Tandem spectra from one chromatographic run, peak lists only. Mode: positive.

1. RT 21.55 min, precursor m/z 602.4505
[
602.446(10000)
585.416(7563)
586.417(3164)
459.278(3032)
355.259(2170)
101.057(1906)
547.295(1229)
373.267(942)
583.368(905)
327.195(809)
542.386(670)
600.345(648)
588.422(618)
353.215(589)
]

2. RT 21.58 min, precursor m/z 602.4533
[
585.415(10000)
355.271(3954)
586.426(3666)
459.274(3223)
565.409(2613)
373.263(1937)
541.397(1805)
537.277(1694)
587.431(1395)
357.272(1383)
409.341(1019)
317.193(997)
101.063(919)
309.169(908)
]

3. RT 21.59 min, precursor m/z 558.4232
[
541.391(10000)
542.389(3640)
415.271(3145)
394.213(2222)
421.340(1775)
371.226(1268)
133.078(1096)
317.207(1096)
543.394(974)
409.316(964)
453.341(832)
365.307(751)
497.347(710)
422.326(629)
]

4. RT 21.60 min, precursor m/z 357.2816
[
105.072(10000)
291.193(9504)
355.278(6102)
107.086(5878)
265.207(4232)
273.181(3957)
109.100(3902)
309.210(3352)
263.191(2858)
355.172(2858)
305.209(2748)
339.263(2309)
265.327(2142)
122.095(2087)
]

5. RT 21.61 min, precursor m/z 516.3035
[
397.269(10000)
371.232(3681)
497.368(3429)
398.267(2764)
513.411(2165)
317.213(1470)
359.281(1248)
514.400(1153)
483.257(1122)
500.379(1074)
438.288(963)
369.249(916)
341.191(901)
364.239(822)
]

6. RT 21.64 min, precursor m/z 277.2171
[
105.067(10000)
107.078(8433)
123.113(7549)
96.043(5000)
95.092(4412)
109.054(4216)
261.177(4119)
260.231(3040)
250.225(2744)
119.091(2646)
259.208(2646)
121.056(2549)
258.189(2549)
255.896(1960)
]

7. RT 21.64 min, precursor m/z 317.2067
[
317.209(10000)
284.090(541)
105.065(391)
109.101(332)
95.084(294)
281.206(268)
93.053(262)
92.056(257)
285.167(225)
274.102(219)
281.280(219)
301.105(214)
97.061(209)
130.041(209)
]

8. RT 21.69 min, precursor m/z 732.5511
[
715.517(10000)
349.256(4584)
716.508(3883)
291.221(2467)
407.300(2407)
717.500(2010)
729.358(1934)
730.352(1919)
115.074(1781)
421.338(1675)
537.341(1569)
523.367(1523)
317.204(1310)
465.328(1249)
]

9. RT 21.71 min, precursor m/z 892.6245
[
421.327(10000)
600.325(9365)
542.034(7778)
459.330(7461)
271.185(7144)
334.146(7144)
775.704(6982)
338.088(6826)
278.133(6665)
459.210(6665)
509.344(6509)
649.430(6509)
447.250(6348)
394.262(6191)
]

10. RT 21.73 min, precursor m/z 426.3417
[
409.313(10000)
283.175(4575)
355.257(4558)
410.314(3333)
373.274(2222)
356.270(1864)
133.081(1714)
365.296(1676)
411.303(1318)
375.270(1187)
321.268(1093)
289.214(1074)
321.096(1036)
347.183(961)
]

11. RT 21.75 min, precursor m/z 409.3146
[
373.253(10000)
321.219(7153)
357.269(6768)
407.389(4460)
362.063(4231)
165.109(3999)
331.192(3999)
128.067(3845)
95.080(3770)
111.077(3691)
391.270(3691)
343.212(3538)
355.260(3384)
101.058(3230)
]

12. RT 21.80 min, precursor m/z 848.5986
[
299.257(10000)
848.592(8579)
475.736(4260)
603.305(4260)
316.108(4082)
355.107(3669)
437.202(3550)
639.335(3433)
114.086(3076)
318.207(3076)
271.180(2839)
409.258(2839)
641.134(2839)
841.024(2839)
]

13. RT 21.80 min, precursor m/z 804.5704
[
804.564(10000)
421.305(1676)
320.148(1522)
423.305(1368)
385.164(1272)
417.318(1194)
377.245(1137)
661.340(1118)
146.014(1041)
388.905(1041)
381.248(1002)
495.321(983)
495.874(963)
491.298(925)
]

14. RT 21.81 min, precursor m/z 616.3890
[
367.190(10000)
425.238(8354)
426.294(6523)
323.189(6118)
483.264(4751)
599.367(4722)
309.142(3975)
381.240(3386)
541.305(2827)
105.063(2454)
444.313(2454)
600.348(2454)
462.301(2081)
357.068(2050)
]

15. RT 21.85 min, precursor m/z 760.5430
[
760.536(10000)
416.240(612)
383.329(565)
310.154(558)
369.243(542)
579.502(534)
758.506(519)
758.345(504)
299.182(488)
434.217(449)
493.341(449)
344.233(442)
408.327(434)
690.226(426)
]

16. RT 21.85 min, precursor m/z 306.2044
[
91.050(10000)
110.052(4060)
289.212(4060)
270.186(3416)
274.165(2871)
105.020(2625)
135.077(2524)
149.026(2377)
109.097(2228)
286.072(2030)
121.024(1881)
105.075(1832)
304.301(1832)
92.051(1732)
]

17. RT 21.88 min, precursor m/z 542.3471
[
371.257(10000)
353.245(9453)
354.247(2292)
372.261(2263)
542.342(1475)
335.233(1429)
507.304(850)
389.265(740)
489.307(704)
373.254(664)
490.303(570)
508.293(516)
317.223(415)
501.312(356)
]

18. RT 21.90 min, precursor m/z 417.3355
[
302.106(10000)
399.321(9795)
97.062(5616)
119.083(5411)
93.069(5275)
109.064(5205)
270.076(4178)
131.081(3973)
105.063(3903)
401.840(3903)
303.111(3837)
339.263(3837)
264.146(3767)
133.081(3356)
]

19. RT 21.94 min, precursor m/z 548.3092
[
548.302(10000)
411.248(2847)
412.249(698)
429.257(344)
136.037(341)
545.349(285)
356.251(227)
423.271(211)
393.289(209)
373.277(201)
413.243(199)
355.264(181)
372.257(176)
353.245(168)
]

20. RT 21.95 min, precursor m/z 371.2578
[
369.381(10000)
324.323(6152)
371.256(1641)
353.249(1227)
369.257(1134)
325.324(1041)
335.231(830)
355.256(468)
105.070(262)
354.246(257)
317.245(236)
107.089(223)
111.043(162)
326.328(160)
]

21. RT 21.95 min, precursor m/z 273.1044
[
273.101(10000)
140.044(1136)
167.072(517)
104.044(274)
114.033(255)
113.036(235)
96.046(196)
117.079(172)
256.179(172)
141.111(168)
91.046(161)
257.102(145)
95.083(141)
105.063(137)
]

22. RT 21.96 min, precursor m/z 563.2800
[
563.272(10000)
136.036(1970)
283.106(909)
371.264(879)
561.328(839)
130.039(728)
512.354(677)
545.272(637)
355.275(626)
159.091(576)
323.154(535)
367.265(515)
547.334(505)
289.136(495)
]

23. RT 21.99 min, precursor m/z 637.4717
[
355.262(10000)
356.264(2925)
373.273(2418)
374.276(1112)
105.063(532)
357.271(490)
119.084(376)
337.253(363)
273.183(354)
601.433(316)
583.424(303)
95.076(300)
584.430(274)
323.211(251)
]

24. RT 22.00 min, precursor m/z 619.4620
[
355.267(10000)
373.273(2307)
367.180(2264)
426.234(1570)
356.268(1510)
425.241(1398)
599.333(961)
541.292(815)
374.276(720)
368.183(677)
302.207(660)
294.203(635)
347.112(575)
582.420(575)
]

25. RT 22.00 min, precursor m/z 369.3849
[
369.383(10000)
324.323(4397)
325.326(986)
367.235(164)
353.229(145)
317.231(76)
295.218(68)
367.425(63)
95.083(59)
93.065(54)
141.140(54)
291.251(54)
298.213(54)
335.250(53)
]

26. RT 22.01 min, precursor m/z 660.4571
[
660.452(10000)
413.266(2971)
269.176(1183)
414.265(791)
658.448(435)
415.281(310)
657.414(267)
547.322(249)
270.170(214)
371.192(186)
658.795(186)
275.187(168)
470.292(168)
570.265(168)
]

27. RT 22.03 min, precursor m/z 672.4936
[
335.216(10000)
101.055(9027)
333.195(9027)
655.448(7561)
115.070(7196)
278.207(6831)
539.265(6831)
657.315(6831)
99.080(6587)
355.252(6587)
619.376(6344)
441.117(6101)
656.250(5979)
325.223(5852)
]

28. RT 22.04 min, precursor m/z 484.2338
[
357.279(10000)
484.233(8198)
358.273(3093)
339.275(2644)
276.064(1926)
464.278(1558)
275.185(1414)
451.311(1373)
109.096(1292)
382.172(1271)
331.220(1250)
482.367(1229)
429.283(1209)
357.397(1147)
]

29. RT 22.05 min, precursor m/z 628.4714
[
331.239(10000)
414.289(8387)
626.364(7232)
355.272(6233)
611.455(6152)
341.241(6001)
400.187(5154)
286.222(4771)
491.247(4771)
132.049(4309)
356.244(4309)
332.206(4156)
409.322(4156)
444.254(4156)
]

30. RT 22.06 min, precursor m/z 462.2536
[
105.031(10000)
460.347(4729)
107.082(2465)
325.207(2035)
383.161(2035)
324.202(1833)
106.051(1461)
268.227(1461)
332.140(1433)
382.125(1376)
261.034(1318)
93.065(1289)
291.092(1232)
317.138(1232)
]

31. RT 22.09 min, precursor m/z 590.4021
[
355.258(10000)
356.272(4617)
373.269(3706)
415.301(1676)
374.272(1573)
105.064(1235)
454.297(1118)
587.307(1118)
484.340(1088)
327.199(1014)
367.176(985)
357.269(956)
317.235(927)
426.249(853)
]

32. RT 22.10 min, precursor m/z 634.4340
[
355.264(10000)
295.686(2396)
356.268(1508)
107.080(1317)
373.268(1254)
591.343(1238)
632.403(1238)
327.207(1222)
415.294(1190)
323.197(1158)
335.264(1158)
599.358(1111)
619.418(1079)
343.207(1047)
]

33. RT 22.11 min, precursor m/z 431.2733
[
413.300(10000)
93.062(9512)
415.311(7646)
429.230(7354)
135.081(7158)
117.070(6665)
408.176(5786)
278.208(5195)
295.211(5195)
312.121(5098)
412.388(5098)
120.038(4707)
379.337(4607)
327.669(4509)
]

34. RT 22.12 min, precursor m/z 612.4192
[
382.345(10000)
610.519(6862)
380.332(4241)
383.357(2144)
381.336(1539)
367.187(1049)
548.357(858)
609.350(712)
371.239(697)
399.169(635)
265.075(620)
251.112(597)
280.192(597)
309.153(597)
]

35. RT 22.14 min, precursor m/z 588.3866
[
355.261(10000)
373.270(2145)
356.263(1624)
337.246(1017)
414.290(1000)
547.337(914)
374.268(863)
107.082(667)
565.381(641)
309.199(598)
586.383(598)
123.113(590)
451.289(581)
380.126(547)
]

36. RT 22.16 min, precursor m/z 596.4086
[
355.263(10000)
543.364(3423)
373.267(2986)
356.262(2483)
544.368(1107)
594.359(946)
374.269(658)
561.376(617)
337.255(591)
319.240(577)
593.446(577)
305.254(470)
414.264(463)
355.407(423)
]

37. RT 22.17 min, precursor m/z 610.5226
[
610.518(10000)
380.331(5083)
381.333(1406)
382.341(480)
98.093(394)
383.339(83)
]

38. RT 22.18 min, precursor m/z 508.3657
[
353.248(10000)
371.256(9663)
354.250(3403)
455.316(3301)
473.319(3074)
335.234(2783)
372.262(2433)
279.097(1550)
105.067(1487)
439.317(1046)
456.320(1030)
336.236(1006)
91.048(704)
457.331(620)
]

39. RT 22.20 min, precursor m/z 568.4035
[
355.264(10000)
373.267(2810)
356.266(2615)
374.274(799)
515.368(555)
119.078(321)
338.253(293)
125.089(264)
295.099(236)
106.065(213)
283.170(213)
109.095(199)
273.186(199)
105.066(193)
]

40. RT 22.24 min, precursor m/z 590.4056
[
355.251(10000)
415.251(9456)
587.354(5342)
353.214(4362)
455.313(4165)
389.256(4018)
305.159(3677)
52.959(3578)
432.280(3332)
279.191(3186)
485.394(2940)
419.193(2793)
267.103(2745)
281.229(2647)
]

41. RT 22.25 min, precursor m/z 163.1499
[
105.069(10000)
106.090(1301)
93.037(1115)
139.267(520)
]

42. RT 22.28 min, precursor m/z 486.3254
[
355.269(10000)
373.271(8159)
353.245(5674)
371.256(5244)
385.274(4324)
415.254(4246)
107.082(2954)
356.259(2817)
315.231(2485)
367.262(2231)
286.173(1976)
374.294(1801)
93.063(1664)
299.223(1506)
]

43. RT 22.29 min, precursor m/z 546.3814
[
355.259(10000)
283.177(4009)
531.426(3887)
371.212(3726)
530.314(3604)
374.264(3359)
476.302(3198)
356.261(2957)
397.232(2712)
275.184(2671)
318.208(2551)
478.299(2551)
293.208(2510)
105.070(2469)
]

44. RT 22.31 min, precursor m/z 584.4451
[
567.408(10000)
582.219(8374)
549.304(6669)
565.278(6239)
581.387(6239)
547.314(5982)
136.029(5899)
375.238(5727)
441.253(5641)
280.185(5469)
331.304(4957)
551.295(4957)
568.435(4702)
582.356(4702)
]

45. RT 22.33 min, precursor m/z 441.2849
[
441.279(10000)
324.322(5156)
387.257(4629)
408.315(1917)
360.278(1172)
329.157(870)
439.257(858)
325.356(845)
305.168(744)
424.269(744)
324.075(731)
310.312(693)
401.245(693)
410.117(681)
]

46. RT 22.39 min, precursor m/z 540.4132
[
353.246(10000)
538.328(7612)
523.383(5073)
371.250(4963)
355.267(2108)
354.244(1847)
503.307(1511)
331.252(1399)
383.293(1343)
356.272(1157)
370.205(1119)
135.159(1100)
327.205(1063)
132.057(1045)
]

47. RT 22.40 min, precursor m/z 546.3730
[
411.242(10000)
327.188(9094)
283.178(8830)
354.275(8311)
415.249(8311)
355.249(7080)
91.047(5391)
459.275(5000)
285.214(4613)
302.167(3962)
413.255(3768)
291.227(3702)
101.008(3573)
255.118(3573)
]

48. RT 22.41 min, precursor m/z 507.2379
[
414.296(10000)
279.097(9146)
136.042(4270)
280.101(2316)
339.266(2035)
415.301(1620)
321.261(1445)
454.326(1432)
505.335(1432)
357.281(1259)
154.038(1232)
353.236(1044)
473.183(1031)
403.195(884)
]

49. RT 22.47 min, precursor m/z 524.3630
[
414.296(10000)
522.352(9121)
415.305(4890)
353.239(2239)
371.243(1597)
107.079(1349)
105.067(1174)
339.266(1129)
327.201(1064)
354.244(963)
133.091(917)
416.319(844)
109.098(762)
488.331(753)
]

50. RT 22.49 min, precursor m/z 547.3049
[
547.305(10000)
411.252(2673)
545.364(2252)
513.276(479)
354.249(474)
412.273(399)
355.257(346)
510.312(337)
495.320(315)
270.031(306)
345.160(306)
291.170(297)
502.361(297)
335.256(270)
]

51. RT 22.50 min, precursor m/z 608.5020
[
608.503(10000)
378.315(4180)
382.345(2291)
380.328(1993)
379.316(1536)
381.328(471)
355.253(406)
98.093(373)
399.187(308)
100.067(280)
469.335(223)
606.380(220)
107.080(189)
379.801(171)
]

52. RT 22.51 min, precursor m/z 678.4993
[
414.299(10000)
660.474(3521)
415.301(3455)
661.480(3298)
432.305(2744)
642.471(1941)
433.312(1725)
643.456(933)
662.489(895)
412.274(857)
416.307(765)
340.258(685)
109.100(679)
321.258(636)
]

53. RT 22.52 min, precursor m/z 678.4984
[
414.300(10000)
415.303(3513)
432.314(2639)
660.483(2500)
661.473(2084)
642.479(1484)
643.465(1161)
339.268(1033)
340.263(711)
625.449(693)
433.304(627)
321.255(590)
430.296(517)
355.259(416)
]

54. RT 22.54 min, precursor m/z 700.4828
[
454.287(10000)
455.280(2394)
662.489(762)
385.261(755)
698.468(732)
269.176(641)
412.235(610)
470.338(579)
416.304(542)
459.307(503)
341.213(465)
270.015(450)
469.307(442)
493.387(427)
]

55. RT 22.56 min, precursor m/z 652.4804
[
355.262(10000)
599.427(3623)
356.268(2028)
600.431(1713)
617.437(1218)
635.447(1086)
373.272(974)
618.436(828)
107.083(698)
119.083(623)
581.418(487)
636.434(472)
601.435(450)
273.183(401)
]

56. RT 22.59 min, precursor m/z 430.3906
[
430.385(10000)
311.292(9800)
312.301(1747)
411.320(1041)
115.072(612)
313.290(353)
412.332(333)
395.294(212)
311.066(165)
393.301(149)
107.092(143)
315.080(141)
258.088(124)
293.221(124)
]

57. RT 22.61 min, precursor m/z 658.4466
[
267.156(10000)
101.055(3777)
413.260(3217)
268.158(1876)
414.265(876)
641.441(869)
270.033(671)
356.261(590)
353.246(497)
656.453(459)
415.292(422)
]

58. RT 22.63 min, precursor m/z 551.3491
[
551.345(10000)
533.330(2812)
549.320(1294)
534.341(1005)
515.333(884)
107.095(502)
265.084(478)
105.069(440)
259.109(351)
516.328(306)
119.077(299)
503.323(299)
297.246(286)
270.023(272)
]

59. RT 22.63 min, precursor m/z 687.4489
[
687.441(10000)
297.165(2976)
413.257(1073)
298.164(745)
549.313(583)
685.412(417)
299.174(360)
359.226(356)
590.457(292)
355.247(270)
550.323(256)
415.082(252)
670.429(223)
392.114(212)
]

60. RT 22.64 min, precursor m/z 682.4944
[
355.263(10000)
471.304(3762)
356.264(2542)
373.273(2312)
472.315(1272)
489.317(743)
374.271(663)
611.427(638)
507.320(580)
490.321(557)
357.270(549)
593.421(516)
612.429(510)
107.073(427)
]

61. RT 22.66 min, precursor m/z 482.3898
[
411.329(10000)
429.335(4507)
430.321(1506)
109.087(897)
412.327(851)
279.146(804)
395.203(735)
480.358(713)
393.339(667)
426.283(644)
363.085(609)
480.521(598)
114.047(563)
299.158(552)
]

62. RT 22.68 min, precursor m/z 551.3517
[
533.332(10000)
534.321(5534)
515.340(5220)
549.314(4098)
105.066(2877)
413.279(2731)
259.103(2610)
503.315(2511)
136.041(2341)
355.198(2097)
355.280(2072)
392.054(1926)
403.144(1731)
475.298(1585)
]

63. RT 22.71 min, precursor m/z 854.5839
[
839.565(10000)
838.554(9653)
854.574(8623)
501.321(8389)
414.278(7930)
339.251(6895)
131.069(6553)
609.294(6436)
443.237(6206)
286.008(5977)
521.144(5977)
256.089(5747)
351.054(5630)
329.226(5400)
]

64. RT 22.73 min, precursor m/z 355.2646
[
353.256(10000)
105.061(9696)
337.247(8251)
319.270(8047)
321.222(6393)
143.082(5879)
95.081(5157)
324.256(5052)
107.097(4848)
279.226(4743)
270.020(4641)
338.169(4332)
91.046(4125)
338.270(4125)
]

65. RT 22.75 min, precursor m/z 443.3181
[
355.261(10000)
356.268(2288)
441.300(1122)
337.237(1017)
427.270(920)
107.093(718)
109.095(701)
409.327(657)
407.252(561)
270.249(526)
366.151(482)
95.041(473)
330.184(447)
146.080(429)
]

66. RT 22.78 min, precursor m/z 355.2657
[
107.080(10000)
301.213(5901)
273.182(5180)
119.076(4820)
293.281(4174)
281.190(3887)
102.083(3815)
152.013(3815)
284.158(3740)
98.058(3669)
109.120(3669)
109.061(3525)
324.102(3525)
91.051(3381)
]

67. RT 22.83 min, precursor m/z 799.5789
[
355.260(10000)
373.271(7822)
356.271(4614)
374.278(4312)
764.547(2142)
799.569(2142)
501.312(1324)
337.245(880)
502.328(667)
357.259(640)
391.290(631)
340.274(613)
745.511(613)
783.599(569)
]

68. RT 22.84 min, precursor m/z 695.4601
[
695.456(10000)
381.176(3323)
414.298(1653)
439.207(972)
382.178(673)
658.478(662)
415.299(534)
440.215(429)
640.461(316)
659.473(282)
677.452(277)
363.161(271)
305.128(255)
339.264(246)
]

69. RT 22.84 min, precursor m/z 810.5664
[
495.310(10000)
501.301(9115)
457.318(5969)
600.390(5082)
795.525(4838)
543.225(4677)
301.165(4597)
556.376(4597)
157.084(4436)
509.290(4274)
520.205(4113)
458.329(3951)
351.262(3872)
568.825(3872)
]

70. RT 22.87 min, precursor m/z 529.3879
[
341.250(10000)
527.302(9248)
459.274(8081)
527.457(7002)
517.324(6167)
395.238(4583)
404.138(4417)
511.388(4417)
288.134(4333)
117.083(4250)
317.227(4084)
358.195(4084)
95.087(3999)
123.109(3999)
]

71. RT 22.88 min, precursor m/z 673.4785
[
673.470(10000)
655.474(3855)
645.477(2085)
646.480(1237)
568.318(1176)
429.254(1164)
270.027(1091)
656.474(1067)
316.180(1055)
657.466(933)
449.262(909)
425.264(824)
621.368(751)
414.300(691)
]

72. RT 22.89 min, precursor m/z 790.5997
[
605.556(10000)
407.299(8795)
776.528(7728)
774.551(7092)
291.217(6594)
773.563(6309)
399.181(5602)
413.257(5460)
349.266(4822)
425.311(4609)
350.259(4469)
441.374(4042)
311.208(3971)
302.117(3828)
]

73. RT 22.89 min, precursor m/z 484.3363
[
371.225(10000)
482.285(4766)
110.059(4688)
450.334(4609)
482.195(4531)
451.362(4453)
482.442(4453)
297.196(4141)
355.245(4141)
340.255(3984)
466.107(3984)
327.200(3906)
136.083(3828)
352.282(3828)
]

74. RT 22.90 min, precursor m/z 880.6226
[
673.091(10000)
374.202(7905)
521.196(7417)
400.222(7095)
344.110(6934)
554.387(6934)
333.035(6772)
493.087(6772)
273.254(6289)
405.203(6289)
629.989(6289)
632.158(6289)
845.289(6289)
502.023(6128)
]

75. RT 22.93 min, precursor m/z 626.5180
[
626.511(10000)
396.328(905)
378.309(543)
545.408(324)
355.263(319)
594.485(316)
364.299(285)
373.250(263)
546.396(243)
150.135(213)
409.347(206)
595.499(190)
474.350(188)
397.337(187)
]

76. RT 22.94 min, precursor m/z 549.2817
[
313.205(10000)
295.209(4617)
314.207(3623)
385.261(3054)
269.223(2433)
457.328(2288)
136.034(1998)
285.213(1853)
386.276(1573)
547.296(1201)
96.086(1004)
293.211(994)
108.042(901)
265.087(828)
]

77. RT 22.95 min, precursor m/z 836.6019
[
820.572(10000)
821.576(7945)
702.410(7194)
399.181(7009)
401.822(5327)
511.239(4954)
594.242(4765)
335.201(4486)
351.158(4486)
641.497(4486)
279.144(4392)
141.157(4300)
111.038(4111)
298.092(4111)
]

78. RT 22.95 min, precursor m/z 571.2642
[
571.258(10000)
408.243(5806)
411.331(1149)
371.229(941)
403.331(831)
327.263(782)
498.370(770)
309.136(709)
539.305(636)
380.280(623)
270.247(611)
307.194(611)
437.364(611)
515.471(599)
]

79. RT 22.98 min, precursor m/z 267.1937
[
98.985(10000)
131.038(3472)
135.116(3472)
265.105(3389)
249.121(2976)
128.058(1653)
115.001(496)
231.998(496)
]

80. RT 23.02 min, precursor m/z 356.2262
[
338.212(10000)
126.036(7373)
99.023(2610)
339.222(2177)
356.222(1991)
98.003(784)
127.041(602)
340.224(599)
110.059(306)
271.133(215)
321.245(211)
116.011(172)
106.061(163)
113.058(159)
]

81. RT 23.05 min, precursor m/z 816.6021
[
355.262(10000)
356.272(4226)
764.554(3120)
800.564(2844)
799.566(2485)
782.568(2426)
746.532(1981)
816.607(1909)
765.550(1428)
783.564(1249)
728.566(1152)
801.574(948)
727.528(876)
410.231(828)
]

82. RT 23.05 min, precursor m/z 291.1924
[
274.223(10000)
107.067(9410)
160.109(8432)
272.229(7842)
147.117(7450)
250.202(7450)
111.112(7255)
275.197(7058)
289.233(7058)
119.093(6665)
130.058(5881)
287.914(4705)
289.684(4313)
171.792(3529)
]

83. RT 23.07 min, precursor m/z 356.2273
[
126.036(10000)
338.213(9043)
99.023(2700)
339.217(2081)
356.226(1781)
98.001(1294)
127.038(818)
97.008(424)
128.031(407)
340.210(339)
100.022(171)
101.019(139)
]

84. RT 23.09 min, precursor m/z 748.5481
[
748.543(10000)
731.507(2612)
405.307(666)
732.502(571)
733.515(540)
345.155(425)
355.254(369)
427.296(338)
746.565(333)
356.220(305)
387.294(292)
422.325(289)
406.305(284)
745.531(284)
]

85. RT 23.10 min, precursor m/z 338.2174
[
338.221(10000)
321.245(4309)
126.033(2766)
116.101(2253)
304.235(1976)
107.045(1621)
99.041(1581)
254.194(1581)
109.111(1501)
322.209(1462)
112.083(1423)
109.060(1265)
260.220(1265)
323.385(1265)
]

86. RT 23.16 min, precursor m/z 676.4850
[
414.301(10000)
270.030(5684)
291.237(4695)
432.295(3264)
415.302(2654)
413.292(2261)
387.259(1947)
355.251(1648)
443.232(1586)
385.195(1570)
335.200(1508)
641.430(1428)
541.305(1382)
660.452(1334)
]

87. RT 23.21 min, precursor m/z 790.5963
[
790.592(10000)
774.562(3354)
465.346(1764)
291.235(1199)
783.978(1173)
773.563(1164)
407.287(1016)
502.246(895)
605.569(860)
349.248(765)
387.189(765)
483.351(704)
292.215(530)
466.340(530)
]

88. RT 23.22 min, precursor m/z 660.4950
[
643.461(10000)
644.459(4440)
373.235(1938)
503.302(1856)
291.244(1628)
353.213(1410)
645.446(1203)
313.225(1084)
292.240(912)
441.264(839)
273.243(674)
309.187(627)
354.243(617)
599.435(602)
]

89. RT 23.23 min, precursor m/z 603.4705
[
313.225(10000)
291.246(5044)
354.250(2705)
314.234(1169)
292.250(751)
329.185(684)
601.349(676)
483.343(668)
335.203(634)
585.224(551)
357.288(526)
414.272(509)
345.113(459)
486.189(443)
]

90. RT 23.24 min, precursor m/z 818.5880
[
459.231(10000)
773.513(9937)
373.245(8408)
505.249(6436)
774.494(5605)
792.512(5605)
460.212(5034)
531.206(5034)
468.287(4778)
517.290(4585)
801.542(4395)
391.201(4331)
429.255(4331)
369.218(4014)
]

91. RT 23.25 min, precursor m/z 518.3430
[
518.338(10000)
291.241(4907)
380.289(1957)
430.292(1703)
454.321(1260)
395.318(1151)
516.305(1053)
394.308(1001)
288.088(806)
292.246(748)
270.070(662)
482.357(638)
382.302(529)
148.097(500)
]

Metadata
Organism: Streptomyces
Mass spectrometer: GCT
Setting: marine sponge-associated
Material: bacterial culture isolated from marine sponge
Title: Streptomyces from around Sabang island
